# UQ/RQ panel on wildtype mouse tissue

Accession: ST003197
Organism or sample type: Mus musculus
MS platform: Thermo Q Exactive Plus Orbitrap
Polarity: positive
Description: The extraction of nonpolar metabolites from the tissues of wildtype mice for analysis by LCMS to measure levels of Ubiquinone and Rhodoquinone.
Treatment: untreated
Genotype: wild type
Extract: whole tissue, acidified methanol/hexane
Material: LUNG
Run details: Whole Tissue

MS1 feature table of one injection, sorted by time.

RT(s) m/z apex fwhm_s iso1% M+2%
301 672.513 2.7e4 6 - -
301 794.552 2.6e4 6 - -
301 609.585 2.6e4 12 - -
301 766.657 2.5e4 6 - -
301 763.503 2.5e4 8 - -
301 726.600 2.5e4 12 - -
301 754.627 2.3e4 5 - -
302 946.716 5.0e4 33 - -
302 716.559 3.3e4 86 - -
302 772.628 2.9e4 4 - -
303 942.719 4.7e4 7 - -
303 930.725 4.1e4 9 - -
303 963.726 3.4e4 7 - -
303 877.595 2.9e4 4 89 -
303 979.700 2.6e4 14 - -
303 958.708 2.5e4 8 - -
304 973.743 2.6e4 13 - -
304 725.554 2.4e4 7 - -
305 945.722 5.5e4 11 - -
305 730.554 5.0e4 70 - -
305 968.671 4.5e4 7 - -
305 903.619 4.2e4 13 - -
305 847.623 4.1e4 30 - -
305 961.702 4.0e4 6 - -
305 872.752 4.0e4 14 - -
305 890.644 3.8e4 7 - -
305 948.676 3.2e4 4 - -
305 783.586 2.9e4 4 - -
305 831.641 2.8e4 4 - -
305 674.494 2.8e4 8 - -
305 862.618 2.7e4 7 - -
305 975.710 2.5e4 7 - -
305 983.675 2.4e4 22 - -
305 692.481 2.3e4 7 - -
306 755.558 4.8e4 6 - -
306 739.592 4.0e4 4 - -
306 714.559 3.0e4 4 - -
306 729.536 5.5e4 7 - -
306 859.704 3.6e4 6 - -
306 719.481 2.5e4 15 - -
